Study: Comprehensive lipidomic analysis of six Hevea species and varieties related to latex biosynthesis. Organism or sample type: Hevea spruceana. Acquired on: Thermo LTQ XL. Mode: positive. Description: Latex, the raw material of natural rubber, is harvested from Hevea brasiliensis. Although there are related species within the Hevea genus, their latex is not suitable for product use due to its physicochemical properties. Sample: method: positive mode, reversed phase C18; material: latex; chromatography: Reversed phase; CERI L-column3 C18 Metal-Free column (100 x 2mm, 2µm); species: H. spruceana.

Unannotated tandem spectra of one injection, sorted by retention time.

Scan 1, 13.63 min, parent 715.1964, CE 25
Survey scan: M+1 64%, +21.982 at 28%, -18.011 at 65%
(121.0281,999)|(697.1815,644)|(698.1919,205)|(342.7882,116)|(699.6631,109)|(238.1260,108)|(336.9817,100)|(171.0940,98)|(104.0665,96)|(139.9821,93)|(275.0127,92)|(334.0703,92)|(147.9460,91)|(373.3719,90)

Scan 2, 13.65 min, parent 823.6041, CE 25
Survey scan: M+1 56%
(823.6015,999)|(340.3174,463)|(349.7124,230)|(316.0775,217)|(362.3479,201)|(727.2141,200)|(467.8773,197)|(105.1404,177)|(183.0189,175)|(282.8322,175)

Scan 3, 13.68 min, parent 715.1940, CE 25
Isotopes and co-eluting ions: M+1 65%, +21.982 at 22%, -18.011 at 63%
(697.1843,999)|(121.0281,991)|(698.1840,304)|(327.3898,132)|(279.1945,117)|(675.9315,115)|(527.3223,112)|(101.0229,103)|(372.3825,101)

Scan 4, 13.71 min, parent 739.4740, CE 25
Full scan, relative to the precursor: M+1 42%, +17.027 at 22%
(119.0851,999)|(739.4647,266)|(711.0142,165)|(429.8550,142)|(269.3173,131)|(414.7337,131)|(293.2676,129)|(105.9974,125)|(245.8801,124)|(684.1686,122)|(169.9934,111)

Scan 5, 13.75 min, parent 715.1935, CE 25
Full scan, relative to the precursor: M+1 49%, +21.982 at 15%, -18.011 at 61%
(121.0280,999)|(697.1833,949)|(668.1252,120)|(232.1954,118)|(681.8790,105)|(354.1904,103)|(136.1145,102)|(439.9286,89)|(479.1900,89)|(222.8719,88)|(205.9097,82)

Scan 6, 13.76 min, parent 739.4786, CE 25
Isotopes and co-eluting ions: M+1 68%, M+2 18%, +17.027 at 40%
(119.0852,999)|(222.0402,172)|(326.1755,164)|(134.8918,152)|(133.0641,151)|(176.1480,145)|(104.8879,144)|(324.0129,140)|(229.1820,139)|(443.3112,139)|(588.5787,137)|(206.0833,134)|(111.9704,120)

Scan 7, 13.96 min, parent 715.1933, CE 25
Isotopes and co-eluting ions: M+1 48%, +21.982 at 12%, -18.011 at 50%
(121.0280,999)|(697.1835,968)|(698.1766,171)|(427.9873,116)|(118.9429,115)|(533.6637,114)|(353.2338,113)|(216.8712,113)|(383.2220,108)|(367.9168,104)|(163.1776,99)|(418.4118,98)|(141.0321,98)

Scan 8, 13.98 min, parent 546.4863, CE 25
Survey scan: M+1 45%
(546.4880,999)|(145.8878,131)|(297.1890,109)|(378.3688,108)|(227.1466,108)|(407.1216,106)

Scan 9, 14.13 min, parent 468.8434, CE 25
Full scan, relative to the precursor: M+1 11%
(467.2456,999)|(211.1629,980)|(107.9299,923)|(120.1581,910)|(197.9750,872)|(304.3461,871)|(240.8935,836)|(184.0923,835)|(125.9636,828)|(287.0779,773)

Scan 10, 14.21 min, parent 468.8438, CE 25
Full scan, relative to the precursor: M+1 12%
(160.0901,999)|(421.4681,995)|(291.8769,959)|(106.0242,927)|(382.7263,893)|(272.2881,890)

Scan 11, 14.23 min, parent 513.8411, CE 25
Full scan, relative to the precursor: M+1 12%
(189.2218,999)|(282.1223,951)|(230.2347,949)|(135.9198,904)|(211.0783,867)|(245.8111,862)|(114.0468,813)|(356.1030,787)

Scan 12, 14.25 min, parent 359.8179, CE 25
(265.9106,999)|(116.3437,986)|(142.9374,959)|(118.7724,940)|(109.2592,926)|(130.3973,911)|(119.9372,898)

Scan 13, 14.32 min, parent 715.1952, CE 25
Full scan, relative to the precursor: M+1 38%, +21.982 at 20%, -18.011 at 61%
(121.0279,999)|(697.1837,696)|(698.1779,329)|(231.9833,163)|(397.4511,149)|(291.9949,147)|(296.1604,143)|(673.8493,138)|(488.7088,134)|(300.7017,132)|(244.9906,125)|(240.0477,121)|(417.4943,115)

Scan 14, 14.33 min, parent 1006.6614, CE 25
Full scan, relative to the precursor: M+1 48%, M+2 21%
(765.4022,999)|(653.2598,800)|(709.3245,776)|(543.2501,661)|(779.1572,542)|(338.2455,538)|(895.5542,528)|(234.7940,498)|(507.9147,496)|(362.0935,475)|(557.0620,471)|(838.4377,455)|(134.9938,449)|(796.7036,445)|(122.9899,436)|(567.5998,423)|(949.4881,410)

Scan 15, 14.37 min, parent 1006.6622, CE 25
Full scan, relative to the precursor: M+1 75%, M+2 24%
(653.2565,999)|(709.3263,886)|(487.1801,519)|(599.3188,500)|(415.1813,492)|(377.2001,457)|(747.3793,456)|(635.2476,454)|(101.9417,405)|(321.1348,401)|(940.8959,400)|(503.3660,395)|(163.8071,354)|(862.1874,352)|(644.3969,351)|(752.6066,347)|(628.9838,345)|(109.9883,328)|(964.7954,321)|(169.8951,317)|(661.2315,317)|(823.9348,315)|(260.1330,311)|(750.3313,290)|(131.0445,289)|(768.1011,286)|(178.0460,281)

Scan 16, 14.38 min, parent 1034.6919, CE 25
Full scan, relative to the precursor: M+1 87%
(1034.6768,999)|(818.5432,428)|(507.9368,394)|(1022.4532,388)|(392.9592,372)|(427.2860,371)|(645.9104,371)|(113.8442,370)|(157.8959,352)|(214.8905,343)|(478.6529,338)|(411.8793,337)|(854.3697,327)|(100.0368,317)

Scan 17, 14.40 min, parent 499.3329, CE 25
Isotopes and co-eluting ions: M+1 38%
(443.2701,999)|(499.3328,912)|(387.2070,258)|(210.2511,103)|(278.6970,101)|(144.1311,96)

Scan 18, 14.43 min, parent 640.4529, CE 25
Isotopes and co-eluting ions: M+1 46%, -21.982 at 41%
(640.4531,999)|(387.3925,37)|(510.3287,36)|(333.0329,36)|(216.0805,32)|(208.0012,32)|(581.5405,29)

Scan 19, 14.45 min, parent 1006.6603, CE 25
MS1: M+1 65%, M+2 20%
(653.2639,999)|(285.0521,645)|(303.6887,627)|(671.7040,624)|(389.0886,614)|(565.6060,602)|(379.1909,597)|(426.5078,526)|(134.0739,497)

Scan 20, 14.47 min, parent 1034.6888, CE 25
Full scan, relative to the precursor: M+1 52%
(402.2020,999)|(560.0051,984)|(706.2420,889)|(466.4324,820)|(118.9406,812)|(300.2088,798)|(217.7992,765)|(815.9813,752)|(355.9211,750)|(290.0491,721)|(278.2501,713)|(164.0946,699)|(205.2232,649)

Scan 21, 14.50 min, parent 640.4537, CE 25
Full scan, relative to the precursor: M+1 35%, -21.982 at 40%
(640.4531,999)|(375.0431,52)|(493.6601,52)|(190.9086,51)|(321.0775,51)|(480.3373,50)|(236.7775,49)|(206.8746,49)|(121.9777,49)|(223.1867,47)|(277.7587,47)|(394.8183,47)|(387.7632,44)|(468.5168,43)

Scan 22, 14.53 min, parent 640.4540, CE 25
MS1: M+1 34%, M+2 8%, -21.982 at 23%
(640.4532,999)|(621.1583,103)|(294.0863,76)|(623.9820,68)|(571.4990,64)|(202.1092,52)

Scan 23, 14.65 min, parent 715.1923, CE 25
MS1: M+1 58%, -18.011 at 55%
(121.0278,999)|(697.1836,972)|(554.6924,145)|(548.3967,143)|(473.9592,135)|(488.5804,133)|(377.0285,133)|(640.3816,132)|(124.1648,128)|(397.8322,126)|(404.9863,125)|(393.7028,123)|(332.1826,122)|(399.3257,119)|(231.1040,111)

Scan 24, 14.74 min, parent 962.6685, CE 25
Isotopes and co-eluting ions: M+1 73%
(962.6705,999)|(633.1559,167)|(411.7594,158)|(336.7895,149)|(285.2530,140)|(484.1609,140)|(166.9132,131)|(333.9460,130)|(323.2291,125)|(957.0316,123)|(489.5907,122)|(288.8031,121)|(227.2327,120)

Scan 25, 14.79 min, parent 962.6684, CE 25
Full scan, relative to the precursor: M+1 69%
(962.6666,999)|(600.2279,89)|(486.3721,79)|(345.3768,77)|(520.0077,72)|(941.3817,68)|(127.0110,66)|(299.7494,65)|(232.8936,57)

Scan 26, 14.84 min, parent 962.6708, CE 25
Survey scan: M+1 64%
(962.6710,999)|(415.1722,145)|(247.7687,95)|(189.1248,86)|(221.2674,85)|(347.2211,83)|(458.9212,82)|(150.0662,79)|(264.9370,77)|(586.5112,76)|(759.9296,71)|(104.9284,67)

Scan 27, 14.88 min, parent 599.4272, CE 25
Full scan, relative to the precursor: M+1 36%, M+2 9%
(599.4275,999)|(575.5975,28)|(127.0342,27)|(399.8025,26)|(107.0900,24)|(121.0408,24)|(228.0649,23)|(319.2362,21)

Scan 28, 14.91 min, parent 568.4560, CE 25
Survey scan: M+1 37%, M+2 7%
(568.4560,999)|(368.3521,514)|(369.3553,102)|(123.1166,92)|(311.2931,48)|(494.4361,26)|(449.0773,26)|(560.1897,24)|(541.5135,23)|(182.8562,22)|(454.8151,21)

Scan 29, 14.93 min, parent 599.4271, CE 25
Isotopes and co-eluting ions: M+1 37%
(599.4276,999)|(360.9677,40)|(466.2377,39)|(246.7489,36)|(369.1493,35)|(432.7067,33)

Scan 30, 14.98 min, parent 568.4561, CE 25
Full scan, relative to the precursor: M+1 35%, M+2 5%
(568.4562,999)|(368.3518,471)|(369.3559,111)|(123.1163,89)|(311.2950,49)|(173.9456,32)|(176.0462,30)|(508.7462,30)|(265.2578,28)|(424.1104,28)|(424.2944,26)|(506.4818,26)|(114.8912,25)|(147.9977,25)|(515.9611,25)|(537.6159,24)|(228.0189,24)|(269.3175,24)|(130.9594,23)|(132.9160,23)|(227.2611,21)

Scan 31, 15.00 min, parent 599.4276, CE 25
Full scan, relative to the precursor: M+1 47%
(599.4277,999)|(371.1279,80)|(219.1912,69)|(376.0183,67)|(186.7746,64)|(109.9373,59)|(186.1576,55)|(120.0821,55)|(107.9897,55)|(105.8846,53)|(160.8651,52)|(211.8418,49)

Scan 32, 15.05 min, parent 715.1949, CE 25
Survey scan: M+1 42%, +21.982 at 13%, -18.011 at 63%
(121.0280,999)|(697.1815,771)|(334.2358,175)|(329.1311,159)|(698.1922,158)|(180.8782,143)|(149.1851,139)|(214.1066,133)|(535.0789,125)|(177.0325,117)|(131.1390,116)|(205.8201,115)|(146.9777,104)

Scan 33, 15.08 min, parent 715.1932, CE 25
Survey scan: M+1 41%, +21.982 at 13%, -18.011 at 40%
(121.0282,999)|(697.1835,917)|(621.6110,153)|(228.8475,145)|(154.8603,140)|(424.7062,139)|(194.9698,128)|(490.2358,124)|(191.8997,123)|(494.1827,115)|(132.9627,114)|(124.1650,113)

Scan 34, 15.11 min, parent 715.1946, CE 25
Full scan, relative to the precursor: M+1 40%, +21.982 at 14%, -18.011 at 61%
(121.0282,999)|(697.1870,872)|(698.1830,179)|(217.0658,130)|(181.1402,124)|(372.7719,122)|(304.3621,110)|(293.7121,100)

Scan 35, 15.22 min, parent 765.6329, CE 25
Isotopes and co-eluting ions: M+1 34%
(765.6345,999)|(116.1065,399)|(368.3505,171)|(176.1935,94)|(613.0143,86)|(446.4597,83)|(435.9633,82)|(160.1664,81)|(436.0064,78)|(198.9605,74)|(205.1703,73)|(598.7460,73)|(435.1425,73)|(111.9604,68)

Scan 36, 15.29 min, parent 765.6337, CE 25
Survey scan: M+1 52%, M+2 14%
(765.6356,999)|(116.1066,306)|(400.3790,90)|(238.8486,86)|(481.2556,85)|(163.2087,82)|(579.5738,80)|(440.9864,79)|(587.8641,75)

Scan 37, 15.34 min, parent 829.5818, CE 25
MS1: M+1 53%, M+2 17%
(523.5901,999)|(446.8106,987)|(608.0669,967)|(185.7830,950)|(466.7513,948)|(486.2592,913)|(338.3407,903)|(474.8458,893)|(354.8868,889)|(496.6815,844)|(700.7907,805)

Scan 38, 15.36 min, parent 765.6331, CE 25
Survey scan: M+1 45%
(765.6397,999)|(116.1065,293)|(484.9377,170)|(440.5058,167)|(663.6604,146)|(663.5520,146)|(605.1484,145)|(233.2311,143)

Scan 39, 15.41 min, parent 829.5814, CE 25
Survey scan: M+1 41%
(768.0853,999)|(324.0854,969)|(633.3881,931)|(527.7810,919)|(216.7884,915)|(129.8676,854)|(288.0203,796)

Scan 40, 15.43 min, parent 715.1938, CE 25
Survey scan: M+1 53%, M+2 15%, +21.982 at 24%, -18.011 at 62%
(697.1827,999)|(121.0281,772)|(698.1766,150)|(103.1233,132)|(175.1166,130)|(239.0644,129)|(476.9933,119)|(348.9608,114)|(241.0807,113)|(334.9075,106)|(560.8341,100)|(473.2661,99)

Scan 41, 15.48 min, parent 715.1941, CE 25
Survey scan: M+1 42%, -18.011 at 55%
(121.0279,999)|(697.1804,955)|(351.2310,163)|(360.6851,161)|(442.9634,140)|(147.8883,132)|(290.2870,128)|(636.5851,122)|(133.0245,122)|(435.5008,113)

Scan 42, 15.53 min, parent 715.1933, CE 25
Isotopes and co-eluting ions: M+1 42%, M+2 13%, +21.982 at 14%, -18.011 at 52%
(121.0279,999)|(697.1860,682)|(366.4164,156)|(117.8670,131)|(668.7726,131)|(193.2333,126)|(305.0585,125)|(355.3710,124)|(122.9167,122)|(135.1573,119)|(127.1592,117)|(163.1464,113)|(537.6880,113)|(662.2640,112)|(626.1304,111)|(645.3085,110)|(103.8968,107)|(182.9787,99)

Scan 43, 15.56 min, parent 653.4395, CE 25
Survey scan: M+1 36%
(119.0852,999)|(653.4371,145)|(474.9281,50)|(327.3922,46)|(276.1798,44)|(542.1039,42)|(348.1278,42)|(605.4637,40)|(117.8699,38)

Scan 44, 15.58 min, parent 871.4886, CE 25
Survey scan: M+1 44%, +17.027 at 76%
(119.0852,999)|(279.1223,455)|(565.3766,308)|(653.9711,301)|(375.2541,289)|(785.5215,286)|(368.1718,280)|(172.1558,276)|(343.6624,270)|(149.9208,267)|(107.1142,261)|(109.9212,259)|(104.1367,255)

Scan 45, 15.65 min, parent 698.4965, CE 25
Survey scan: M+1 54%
(119.0851,999)|(121.0279,900)|(653.4430,306)|(698.4915,192)|(568.1620,140)|(312.7416,131)|(272.2681,130)|(191.1629,123)|(568.5775,123)|(120.0884,120)|(128.1449,118)|(176.9135,117)|(281.0769,117)|(196.9014,114)|(115.9275,113)|(565.3429,103)|(333.1687,103)|(102.1258,99)

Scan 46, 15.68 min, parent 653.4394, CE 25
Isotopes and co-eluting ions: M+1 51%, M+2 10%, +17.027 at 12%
(119.0852,999)|(653.4379,193)|(120.0892,37)|(104.0530,22)|(608.7035,20)|(508.3114,20)|(552.0316,19)|(397.8857,19)|(383.2860,19)|(129.9012,18)|(233.1773,16)|(236.8383,15)

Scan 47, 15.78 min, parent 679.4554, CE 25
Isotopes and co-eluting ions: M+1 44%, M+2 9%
(119.0852,999)|(133.0643,265)|(679.4556,172)|(120.0884,27)|(490.5953,25)|(389.0342,25)|(412.2613,24)|(223.2188,24)|(159.8270,23)|(609.6311,23)|(115.0625,22)|(498.4489,21)|(102.9796,21)|(556.8840,21)|(466.4815,21)|(121.0584,21)|(247.1555,21)|(309.8597,21)|(363.2986,21)|(403.1863,19)

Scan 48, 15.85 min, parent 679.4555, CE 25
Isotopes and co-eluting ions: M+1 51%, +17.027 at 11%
(119.0852,999)|(133.0643,253)|(679.4550,226)|(120.0883,67)|(297.8391,22)|(237.9617,20)|(509.4781,19)|(274.0745,19)|(388.3066,19)|(147.9512,18)|(434.8970,18)|(336.3168,17)|(153.8389,17)|(318.0980,17)|(124.9105,17)

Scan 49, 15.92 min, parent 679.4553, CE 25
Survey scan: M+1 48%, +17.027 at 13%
(119.0851,999)|(133.0644,249)|(679.4575,174)|(120.0884,47)|(186.9803,36)|(283.0637,33)|(489.9408,33)|(169.9128,32)|(318.2032,31)|(485.7939,30)|(334.9253,30)|(186.9553,29)

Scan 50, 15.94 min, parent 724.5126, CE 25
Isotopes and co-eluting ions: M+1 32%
(119.0848,999)|(679.4593,341)|(305.0902,324)|(683.0386,299)|(276.8537,287)|(458.3919,287)|(662.5963,280)|(488.8466,279)|(269.1233,270)|(599.3212,252)|(141.8144,250)|(165.0775,249)|(175.9115,235)

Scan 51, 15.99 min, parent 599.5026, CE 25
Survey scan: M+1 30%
(599.4993,999)|(531.5967,190)|(214.0991,183)|(509.6626,182)|(361.2035,181)|(308.0729,180)|(104.0537,171)|(126.8981,169)
